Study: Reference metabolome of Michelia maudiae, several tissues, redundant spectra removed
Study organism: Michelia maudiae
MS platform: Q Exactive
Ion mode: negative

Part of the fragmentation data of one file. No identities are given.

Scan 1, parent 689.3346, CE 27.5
mass/charge	rel. int.
210.0686	88
211.0763	999
212.0797	65

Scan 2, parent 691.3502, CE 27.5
mass/charge	rel. int.
210.0686	84
211.0764	999
212.0797	81

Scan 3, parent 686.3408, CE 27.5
mass/charge	rel. int.
59.0127	68
71.0127	225
96.0445	89
168.1025	169
178.1233	115
204.1028	62
209.1182	999
222.1135	538
227.1290	172
235.0824	62
240.1244	77
253.0933	115
476.2140	100
686.3406	222

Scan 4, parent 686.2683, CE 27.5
mass/charge	rel. int.
59.0127	40
61.9872	240
71.0127	81
101.0235	44
133.0288	276
135.0445	100
161.0239	999
162.0274	43
179.0344	63
209.1183	148
222.1135	98
623.2724	626
624.2757	122

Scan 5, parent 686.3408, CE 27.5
mass/charge	rel. int.
59.0126	113
71.0127	94
89.0234	67
101.0236	87
171.1023	99
194.1184	190
209.1182	999
222.1135	333
227.1289	180
240.1244	389
253.0931	107
476.2148	282
668.3309	124
686.3409	761

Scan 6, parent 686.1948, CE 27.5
mass/charge	rel. int.
59.0127	83
61.9872	56
71.0127	52
89.0234	42
101.0234	35
133.0288	300
135.0445	128
161.0240	999
162.0274	45
315.1089	48
461.1667	69
623.1995	655
624.2030	128

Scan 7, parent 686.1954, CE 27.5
mass/charge	rel. int.
59.0127	92
61.9872	71
71.0127	50
89.0235	55
101.0236	46
133.0288	275
135.0445	204
161.0240	999
162.0274	57
179.0349	34
315.1097	61
461.1674	58
623.1996	948
624.2027	185

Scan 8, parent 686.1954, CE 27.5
mass/charge	rel. int.
59.0126	99
71.0127	65
101.0236	64
133.0289	247
135.0445	269
137.0237	131
150.0316	135
161.0239	999
179.0347	125
506.1502	83
623.1997	650
624.2036	103
668.1851	129
686.1938	379

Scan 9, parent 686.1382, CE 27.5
mass/charge	rel. int.
61.9872	639
145.0290	120
151.0031	47
161.0239	78
243.0303	139
255.0306	97
271.0255	275
299.0205	336
300.0280	239
314.0439	344
315.0515	558
316.0547	53
623.1417	999
624.1461	189

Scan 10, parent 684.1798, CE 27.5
mass/charge	rel. int.
59.0127	85
71.0127	115
89.0234	65
101.0235	78
133.0289	233
135.0445	320
150.0316	182
161.0239	629
177.0554	42
179.0346	241
203.0348	67
522.1473	105
637.1788	153
684.1793	999

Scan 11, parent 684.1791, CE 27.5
mass/charge	rel. int.
59.0126	161
71.0127	126
123.0445	243
133.0289	170
135.0445	206
149.0239	139
150.0317	289
161.0239	269
177.0190	289
179.0348	163
506.1525	999
507.1555	138
637.1789	206
684.1793	621

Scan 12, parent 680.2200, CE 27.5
mass/charge	rel. int.
59.0127	352
65.9974	336
72.9921	314
133.0289	504
135.0446	827
137.0238	507
150.0317	310
161.0239	961
162.0556	296
200.0351	273
218.0460	999
461.1675	748
662.2108	320
680.2198	884

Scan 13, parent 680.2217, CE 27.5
mass/charge	rel. int.
59.0126	346
65.9974	339
72.9920	282
133.0288	517
135.0445	868
137.0238	496
150.0317	304
161.0239	999
179.0346	272
200.0351	298
218.0461	978
461.1672	676
662.2111	292
680.2195	859

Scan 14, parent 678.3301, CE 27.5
mass/charge	rel. int.
61.9872	999
211.0762	233
212.0797	234
213.0825	119

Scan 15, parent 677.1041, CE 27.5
mass/charge	rel. int.
96.9592	999

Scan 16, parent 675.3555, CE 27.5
mass/charge	rel. int.
117.0337	68
119.0494	89
145.0289	456
163.0397	92
299.1659	999
300.1693	97
315.1608	711
316.1643	68

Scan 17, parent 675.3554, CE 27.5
mass/charge	rel. int.
117.0337	95
119.0495	85
145.0289	597
163.0396	84
211.0763	111
299.1658	999
300.1693	93
315.1607	992
316.1644	105

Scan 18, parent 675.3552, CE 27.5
mass/charge	rel. int.
210.0686	75
211.0763	999
212.0797	64

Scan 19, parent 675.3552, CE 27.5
mass/charge	rel. int.
59.0126	37
117.0338	75
119.0494	121
145.0289	638
163.0395	101
211.0763	229
299.1657	803
300.1691	80
315.1607	999
316.1641	100

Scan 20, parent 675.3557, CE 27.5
mass/charge	rel. int.
210.0686	86
211.0763	999
212.0797	88
315.1604	37

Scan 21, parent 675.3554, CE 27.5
mass/charge	rel. int.
210.0687	81
211.0763	999
212.0797	83

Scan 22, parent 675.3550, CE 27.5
mass/charge	rel. int.
210.0685	82
211.0763	999
212.0797	90

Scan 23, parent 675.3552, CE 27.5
mass/charge	rel. int.
210.0686	87
211.0763	999
212.0797	68

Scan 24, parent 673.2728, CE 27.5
mass/charge	rel. int.
71.0127	36
101.0387	56
119.0495	999
120.0528	46
161.0451	35
163.0396	56
325.0936	399

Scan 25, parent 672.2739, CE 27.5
mass/charge	rel. int.
61.9872	999

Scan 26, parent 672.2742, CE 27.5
mass/charge	rel. int.
61.9872	999

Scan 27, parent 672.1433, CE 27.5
mass/charge	rel. int.
61.9871	42
151.0031	89
161.0233	35
178.9981	65
243.0306	66
255.0304	154
271.0254	347
300.0281	867
301.0352	393
609.1466	999
610.1505	143

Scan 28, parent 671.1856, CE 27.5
mass/charge	rel. int.
59.0126	272
71.0127	184
72.9920	162
133.0288	356
135.0446	625
137.0238	273
153.0188	234
161.0240	999
177.0190	243
179.0347	343
193.0139	231
461.1678	533
627.1942	267
671.1819	165

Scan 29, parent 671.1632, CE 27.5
mass/charge	rel. int.
93.0336	119
111.0444	39
133.0289	65
134.0370	39
135.0445	999
136.0479	49
137.0237	60
161.0239	272
179.0346	869
180.0381	43
335.0780	947
336.0813	82

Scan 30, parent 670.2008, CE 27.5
mass/charge	rel. int.
59.0127	79
61.9872	460
71.0128	53
89.0234	36
133.0289	294
135.0448	67
161.0239	999
162.0281	54
179.0349	58
607.2047	957
608.2090	161

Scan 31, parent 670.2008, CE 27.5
mass/charge	rel. int.
61.9872	999
117.0338	35
135.0443	33
145.0289	161
161.0240	33
607.2047	198
608.2080	31
670.1924	45

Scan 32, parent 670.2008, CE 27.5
mass/charge	rel. int.
59.0127	58
61.9872	207
133.0288	343
135.0445	111
161.0239	999
162.0275	43
179.0346	51
607.2047	601
608.2084	87

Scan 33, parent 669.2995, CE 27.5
mass/charge	rel. int.
59.0127	558
71.0127	482
85.0285	212
89.0234	455
101.0235	287
113.0236	339
119.0342	138
131.0342	85
161.0448	110
233.0668	104
447.2247	337
477.2354	382
609.2778	999
610.2812	164

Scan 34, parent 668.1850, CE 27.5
mass/charge	rel. int.
59.0127	149
71.0128	89
135.0444	141
143.0344	103
150.0315	360
161.0238	237
177.0555	88
179.0345	216
180.0287	87
221.0455	144
281.0665	94
506.1527	671
621.1882	123
668.1851	999

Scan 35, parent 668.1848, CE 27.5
mass/charge	rel. int.
59.0126	49
73.0283	27
133.0289	118
135.0446	133
150.0317	127
161.0240	342
179.0347	151
180.0285	24
203.0350	61
487.1467	46
506.1530	110
621.1845	163
622.1892	27
668.1850	999

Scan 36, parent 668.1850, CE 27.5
mass/charge	rel. int.
59.0127	139
71.0127	85
101.0235	66
133.0289	246
135.0445	347
150.0316	305
161.0239	734
177.0554	68
179.0347	332
203.0348	129
487.1466	69
506.1530	285
621.1844	185
668.1848	999

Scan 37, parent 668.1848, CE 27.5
mass/charge	rel. int.
59.0127	117
71.0127	91
73.0284	59
87.0078	60
133.0289	335
135.0445	560
150.0316	322
161.0239	999
179.0347	567
180.0307	48
203.0353	53
506.1531	171
621.1844	193
668.1848	759

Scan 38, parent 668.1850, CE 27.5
mass/charge	rel. int.
64.0181	240
65.9974	108
107.0130	90
122.0239	92
133.0287	87
135.0445	157
150.0190	110
161.0239	213
162.0189	191
176.0113	107
177.0191	89
179.0346	86
206.0094	164
668.1846	999

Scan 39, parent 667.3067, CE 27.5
mass/charge	rel. int.
61.9871	266
106.9376	69
133.0285	114
161.0241	272
171.1023	999
179.0352	128
211.0762	392
265.0871	108
277.2176	694
315.1608	74
331.1554	164
366.0123	72
415.1602	76
593.6850	83

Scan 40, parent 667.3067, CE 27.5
mass/charge	rel. int.
59.0127	172
119.0493	833
145.0288	441
161.0237	240
163.0396	814
171.1021	990
211.0760	564
227.0719	331
277.2174	999
299.1651	757
315.1594	318
331.1544	208
367.1200	681
623.2697	182

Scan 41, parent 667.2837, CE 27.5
mass/charge	rel. int.
59.0126	900
71.0127	843
85.0285	275
89.0234	999
101.0235	436
113.0236	623
119.0342	145
131.0343	217
149.0450	744
161.0239	200
161.0451	224
179.0558	196
233.0668	971
607.2615	105

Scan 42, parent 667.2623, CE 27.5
mass/charge	rel. int.
59.0126	974
71.0127	451
73.0283	461
89.0234	388
101.0234	792
103.0391	367
135.0445	415
161.0239	583
163.0607	999
179.0346	342
205.0715	351
311.0931	641
326.1162	451
341.1400	659

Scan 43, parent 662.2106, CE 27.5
mass/charge	rel. int.
59.0127	114
71.0127	86
133.0289	359
135.0445	384
145.0289	94
161.0239	999
162.0274	153
173.0241	217
174.0555	112
179.0346	343
200.0352	419
487.1475	99
624.2031	254
662.2107	981

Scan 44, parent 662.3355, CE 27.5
mass/charge	rel. int.
61.9872	999
211.0764	93
212.0798	128
213.0823	58

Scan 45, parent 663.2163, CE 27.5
mass/charge	rel. int.
59.0126	999
71.0127	890
85.0284	478
89.0234	764
101.0235	502
113.0236	969
131.0345	243
149.0447	275
161.0451	353
233.0665	255
415.1621	395
487.1825	327
577.2153	446
619.2253	279

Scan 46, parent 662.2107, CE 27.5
mass/charge	rel. int.
59.0127	162
71.0127	129
133.0288	321
135.0444	348
161.0240	973
162.0273	217
173.0238	160
179.0346	272
200.0352	352
221.0456	145
281.0673	147
500.1809	152
624.2036	481
662.2109	999

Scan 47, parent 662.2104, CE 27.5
mass/charge	rel. int.
59.0126	119
71.0127	86
133.0288	382
135.0446	258
145.0289	84
161.0239	999
162.0273	240
173.0241	156
174.0556	96
179.0346	123
200.0352	326
487.1468	79
624.2026	420
662.2104	752

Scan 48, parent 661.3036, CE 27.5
mass/charge	rel. int.
133.0289	143
134.0372	34
135.0445	145
137.0240	34
161.0239	686
162.0273	45
167.1072	56
179.0346	125
329.1402	999
330.1435	137
331.1555	599
332.1592	58

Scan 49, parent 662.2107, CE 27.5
mass/charge	rel. int.
59.0127	162
71.0127	129
133.0288	321
135.0444	348
161.0240	973
162.0273	217
173.0238	160
179.0346	272
200.0352	352
221.0456	145
281.0673	147
500.1809	152
624.2036	481
662.2109	999

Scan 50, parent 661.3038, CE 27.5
mass/charge	rel. int.
133.0288	100
134.0369	40
135.0445	375
137.0238	36
161.0239	482
162.0275	33
179.0346	178
329.1402	999
330.1436	199
331.1555	783
332.1589	78

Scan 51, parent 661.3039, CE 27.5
mass/charge	rel. int.
133.0287	96
134.0373	32
135.0445	289
137.0238	56
161.0239	519
179.0350	37
285.1502	141
329.1402	402
330.1436	57
331.1558	999
332.1589	92

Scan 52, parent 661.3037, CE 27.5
mass/charge	rel. int.
133.0287	113
135.0447	57
161.0238	680
162.0273	33
167.1074	33
179.0346	48
329.1400	999
330.1434	128
331.1555	654
332.1593	66

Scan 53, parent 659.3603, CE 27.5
mass/charge	rel. int.
210.0686	85
211.0763	999
212.0796	74

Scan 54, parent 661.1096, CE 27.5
mass/charge	rel. int.
96.9592	999

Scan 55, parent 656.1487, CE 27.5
mass/charge	rel. int.
61.9872	999
243.0303	89
271.0253	118
285.0416	35
299.0204	216
300.0258	42
314.0440	336
315.0502	80
593.1524	539
594.1553	97

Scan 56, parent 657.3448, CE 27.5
mass/charge	rel. int.
210.0686	89
211.0763	999
212.0797	72

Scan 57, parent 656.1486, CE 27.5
mass/charge	rel. int.
61.9872	169
151.0031	31
227.0350	188
229.0508	67
255.0303	339
256.0354	47
257.0453	46
284.0332	398
285.0408	529
286.0449	47
593.1523	999
594.1559	164

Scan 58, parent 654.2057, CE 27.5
mass/charge	rel. int.
59.0127	76
61.9872	207
71.0127	56
89.0234	36
101.0235	43
133.0288	277
135.0445	104
161.0239	999
162.0273	48
179.0347	68
591.2097	594
592.2127	77

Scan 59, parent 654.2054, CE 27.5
mass/charge	rel. int.
59.0127	65
61.9872	321
71.0126	35
89.0234	45
101.0235	37
133.0288	275
135.0444	155
161.0239	999
162.0272	41
591.2094	713
592.2130	120

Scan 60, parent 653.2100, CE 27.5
mass/charge	rel. int.
59.0126	72
71.0127	48
101.0234	35
133.0288	365
135.0445	135
150.0316	52
161.0239	999
162.0276	46
179.0346	78
491.1766	34
653.2100	541

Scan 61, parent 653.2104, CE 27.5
mass/charge	rel. int.
59.0126	55
71.0127	43
101.0234	34
133.0288	347
135.0445	131
150.0317	50
161.0239	999
162.0275	55
179.0347	94
653.2111	534

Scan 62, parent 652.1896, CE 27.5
mass/charge	rel. int.
133.0288	292
135.0445	659
137.0238	129
161.0239	999
162.0273	118
164.0348	324
175.0395	114
177.0551	102
179.0346	655
203.0348	553
281.0673	316
487.1469	555
488.1499	86
652.1930	255

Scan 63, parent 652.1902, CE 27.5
mass/charge	rel. int.
59.0126	98
71.0127	55
73.0284	59
119.0494	106
145.0289	124
150.0315	303
161.0602	117
162.0192	55
163.0393	97
180.0299	62
205.0503	85
265.0722	58
506.1526	300
652.1898	999

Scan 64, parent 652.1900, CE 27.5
mass/charge	rel. int.
59.0126	114
71.0126	84
117.0338	119
119.0495	456
134.0239	62
145.0289	434
150.0316	445
159.0451	75
161.0598	63
163.0396	425
180.0297	90
187.0398	240
506.1535	81
652.1900	999

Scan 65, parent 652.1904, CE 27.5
mass/charge	rel. int.
59.0127	54
64.0181	127
65.9973	79
122.0240	75
133.0286	66
145.0289	59
150.0190	84
150.0316	82
161.0238	54
162.0184	66
177.0190	54
206.0094	87
506.1515	62
652.1896	999

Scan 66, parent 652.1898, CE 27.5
mass/charge	rel. int.
59.0126	70
71.0127	44
73.0283	48
87.0076	38
117.0337	101
119.0494	313
145.0289	352
150.0316	277
162.0191	39
163.0395	311
180.0298	55
187.0399	146
506.1523	63
652.1896	999

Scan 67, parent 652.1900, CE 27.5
mass/charge	rel. int.
59.0127	104
71.0127	74
73.0284	59
85.0285	55
117.0338	125
119.0495	554
145.0290	399
150.0317	429
162.0188	59
163.0396	597
180.0298	80
187.0398	83
506.1529	94
652.1897	999

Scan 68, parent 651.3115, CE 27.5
mass/charge	rel. int.
59.0124	110
70.9524	295
70.9559	176
211.0763	999
447.1020	122

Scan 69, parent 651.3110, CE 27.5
mass/charge	rel. int.
59.0127	55
78.9579	51
133.0291	50
145.0287	113
161.0238	199
179.0336	43
189.9529	41
211.0760	105
299.1657	112
315.1610	999
316.1641	85
568.5128	41
615.3313	247
628.4824	42

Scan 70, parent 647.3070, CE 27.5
mass/charge	rel. int.
59.0127	61
71.0127	101
85.0284	47
101.0234	119
113.0235	43
135.0442	51
161.0240	46
179.0347	42
287.2235	87
431.2661	194
449.2765	999
450.2798	130
473.2761	128
491.2880	71

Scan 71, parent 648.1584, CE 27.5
mass/charge	rel. int.
151.0031	225
255.0302	110
271.0253	400
294.0418	115
297.0414	143
299.0204	517
300.0279	194
301.0352	226
322.0362	337
323.0427	120
324.0521	418
339.0391	290
340.0457	177
648.1579	999

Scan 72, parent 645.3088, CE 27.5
mass/charge	rel. int.
117.0338	220
119.0495	62
121.0287	57
145.0289	980
146.0323	43
162.0318	31
163.0396	50
211.0765	47
315.1609	999
316.1647	90
329.1402	702
330.1433	64
609.2361	31

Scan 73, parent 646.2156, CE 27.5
mass/charge	rel. int.
59.0127	75
133.0289	323
134.0317	77
135.0444	164
145.0290	99
147.0446	103
161.0239	999
162.0273	329
173.0241	134
179.0347	129
200.0352	255
608.2079	555
609.2114	81
646.2150	370

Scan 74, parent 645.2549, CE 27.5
mass/charge	rel. int.
59.0127	376
71.0127	330
85.0284	131
89.0234	378
101.0234	278
113.0236	265
119.0342	120
161.0243	116
195.0661	130
447.2246	231
477.2354	271
609.2776	999
610.2811	160
645.2555	253

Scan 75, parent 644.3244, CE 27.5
mass/charge	rel. int.
93.0335	23
207.0684	62
216.0303	148
234.0565	23
242.0097	27
325.1452	35
367.1550	46
379.1437	29
388.1928	94
472.1775	765
473.1801	128
626.3135	57
644.3242	999

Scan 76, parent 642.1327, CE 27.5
mass/charge	rel. int.
61.9872	46
151.0030	33
178.9984	39
243.0302	85
255.0303	239
271.0254	496
272.0301	46
300.0283	999
301.0325	104
579.1368	862
580.1401	134

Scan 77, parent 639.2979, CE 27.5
mass/charge	rel. int.
210.0686	97
211.0763	999
212.0797	63

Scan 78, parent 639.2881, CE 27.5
mass/charge	rel. int.
59.0126	514
71.0127	700
73.0284	161
83.0128	113
85.0285	297
89.0234	312
101.0235	503
113.0235	333
119.0342	118
161.0450	192
315.1818	88
477.2351	999
478.2383	122
639.2881	847

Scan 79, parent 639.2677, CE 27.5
mass/charge	rel. int.
59.0127	38
101.0234	31
133.0289	327
135.0445	131
149.0603	143
161.0240	999
162.0274	49
179.0346	80
639.2673	676

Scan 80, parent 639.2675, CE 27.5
mass/charge	rel. int.
59.0126	31
133.0288	310
135.0444	131
161.0239	999
162.0275	45
179.0346	76
639.2672	679

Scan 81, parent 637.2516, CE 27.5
mass/charge	rel. int.
59.0126	765
71.0127	264
73.0283	257
83.0127	107
89.0233	72
101.0235	331
113.0237	143
135.0444	130
149.0450	119
161.0449	161
163.0396	999
178.0631	822
193.0868	971
221.0661	71

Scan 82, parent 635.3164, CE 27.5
mass/charge	rel. int.
77.9917	508
78.9580	818
152.9810	437
168.0055	466
171.1021	999
199.1334	590
211.0763	989
532.3762	637
599.3417	898

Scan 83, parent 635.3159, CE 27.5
mass/charge	rel. int.
71.0715	521
100.1037	331
168.1116	334
171.1019	555
203.0794	393
211.0765	999
254.1508	512
319.9459	418
395.9152	399

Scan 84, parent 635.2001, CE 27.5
mass/charge	rel. int.
61.9872	55
133.0288	256
135.0445	148
149.0602	641
161.0239	999
162.0276	44
179.0348	123
221.0456	35
323.0780	162
473.1461	823
474.1501	110
635.1988	62

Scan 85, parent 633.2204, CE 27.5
mass/charge	rel. int.
119.0495	33
149.0602	999
150.0636	40
159.0445	31
163.0396	39
311.1141	42
321.0986	65
471.1674	83
633.2245	35

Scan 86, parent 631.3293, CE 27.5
mass/charge	rel. int.
117.0337	99
145.0289	512
315.1607	999
316.1642	104

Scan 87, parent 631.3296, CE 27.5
mass/charge	rel. int.
117.0339	67
119.0495	211
145.0289	257
163.0396	190
315.1608	999
316.1641	91

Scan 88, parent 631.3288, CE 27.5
mass/charge	rel. int.
133.0287	91
134.0366	223
135.0446	89
137.0237	209
139.0394	76
161.0237	64
178.0268	120
179.0345	95
211.0762	137
315.1607	999
316.1640	108

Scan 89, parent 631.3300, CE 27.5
mass/charge	rel. int.
117.0339	54
119.0494	67
145.0289	471
315.1607	999
316.1638	112

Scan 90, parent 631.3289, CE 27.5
mass/charge	rel. int.
117.0338	118
119.0494	472
145.0289	579
146.0323	34
163.0397	84
211.0764	54
315.1607	999
316.1642	107

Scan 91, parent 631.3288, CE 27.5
mass/charge	rel. int.
161.0238	122
315.1606	999
316.1640	88
